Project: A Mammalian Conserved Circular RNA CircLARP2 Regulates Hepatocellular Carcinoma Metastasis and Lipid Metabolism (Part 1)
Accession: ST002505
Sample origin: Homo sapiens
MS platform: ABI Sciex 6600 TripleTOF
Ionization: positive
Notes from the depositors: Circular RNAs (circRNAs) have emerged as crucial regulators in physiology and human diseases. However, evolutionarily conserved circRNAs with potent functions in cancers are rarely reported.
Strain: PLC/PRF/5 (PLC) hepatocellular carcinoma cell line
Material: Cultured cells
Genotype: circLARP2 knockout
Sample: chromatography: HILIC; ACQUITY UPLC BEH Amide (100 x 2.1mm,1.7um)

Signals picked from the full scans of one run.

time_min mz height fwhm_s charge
1.87 485.289 7.2e7 9 1
1.87 502.315 2.8e7 9 1
1.89 496.338 1.0e8 6 1
1.89 400.377 4.9e7 6 1
1.89 507.271 4.3e7 9 1
1.89 523.244 3.3e7 9 1
1.90 356.351 1.7e8 10 1
1.98 426.356 5.5e7 9 1
1.99 522.354 1.6e8 7 1
2.10 480.344 3.3e7 8 1
2.23 280.263 3.5e7 7 1
2.48 402.393 3.3e7 8 1
2.54 358.367 9.9e7 9 1
2.77 256.263 4.9e7 8 1
2.92 563.550 3.3e7 8 1
2.94 283.282 5.6e7 8 -
2.99 282.278 2.9e8 8 -
2.99 304.260 3.4e7 4 1
3.07 388.393 4.9e7 8 -
3.48 413.323 2.7e7 10 1
4.67 436.341 8.6e7 13 1
4.69 413.265 2.3e8 9 1
4.69 391.283 1.4e8 8 1
4.69 803.541 5.2e7 6 1
4.69 454.292 3.9e7 9 1
4.69 429.239 2.7e7 10 1
6.20 675.674 7.3e7 7 1
6.21 338.341 3.3e8 7 1
6.23 360.323 9.4e7 7 1
7.79 675.541 4.4e8 7 1
7.79 697.523 7.5e7 9 1
7.86 778.536 6.3e7 8 1
7.92 678.505 4.0e8 8 1
7.92 700.487 4.6e7 7 1
8.01 804.552 9.2e7 10 1
8.02 701.557 5.2e8 8 1
8.02 723.539 6.9e7 9 1
8.11 704.520 1.3e9 6 1
8.11 512.502 4.8e8 4 1
8.11 726.502 1.0e8 6 1
8.19 754.536 7.1e7 8 1
8.19 599.502 4.6e7 7 1
8.28 730.536 8.4e8 15 1
8.29 625.517 1.2e8 9 1
8.31 394.346 1.5e8 6 1
8.34 780.552 1.1e8 8 1
8.34 677.557 4.8e7 7 1
8.35 692.521 3.4e7 8 1
8.41 752.518 3.7e7 17 1
8.51 711.539 5.3e7 8 1
8.52 689.557 4.5e8 8 1
8.52 792.552 3.4e7 7 1
8.60 692.521 2.1e8 8 1
8.63 1249.737 2.9e7 7 1
8.64 780.552 3.7e8 7 1
8.64 818.567 2.9e7 8 1
8.73 664.526 4.4e7 9 1
8.77 718.536 6.1e8 8 1
8.77 756.552 3.0e8 24 1
8.77 806.567 2.0e8 10 1
8.77 719.569 7.2e7 7 1
8.77 740.518 3.0e7 8 1
8.83 768.552 4.4e7 7 1
8.86 1087.684 5.1e7 8 1
8.87 690.541 3.7e7 16 1
8.91 744.552 3.2e8 15 1
8.94 1024.676 3.6e7 7 1
8.95 1046.657 3.7e7 7 1
8.95 794.567 3.0e7 13 1
8.97 738.505 3.0e7 8 1
9.00 339.289 2.9e7 15 1
9.03 730.536 1.8e8 7 1
9.08 764.520 5.8e7 6 1
9.08 828.549 4.3e7 7 1
9.08 601.518 3.7e7 6 1
9.09 651.533 3.1e7 5 1
9.10 806.567 2.3e9 7 1
9.10 1612.129 6.5e7 5 1
9.12 1509.134 1.3e8 5 1
9.13 764.557 1.9e8 7 1
9.15 725.555 7.1e7 9 1
9.15 770.567 6.0e7 16 1
9.16 703.573 4.6e9 7 1
9.16 1406.139 2.2e8 5 1
9.18 1535.150 3.3e7 8 1
9.20 1409.100 1.7e8 5 1
9.22 832.583 8.2e8 9 1
9.22 1412.063 2.1e8 6 1
9.22 1538.111 6.1e7 6 1
9.23 706.536 3.2e9 7 1
9.24 790.573 7.9e7 8 1
9.24 728.519 4.0e7 6 1
9.24 862.623 3.7e7 8 1
9.29 1438.081 1.2e8 5 1
9.29 776.578 3.4e7 6 1
9.29 520.508 3.1e7 8 1
9.30 836.542 6.7e7 6 1
9.30 754.534 4.0e7 8 1
9.30 577.518 3.5e7 4 1
9.30 651.533 2.7e7 4 1
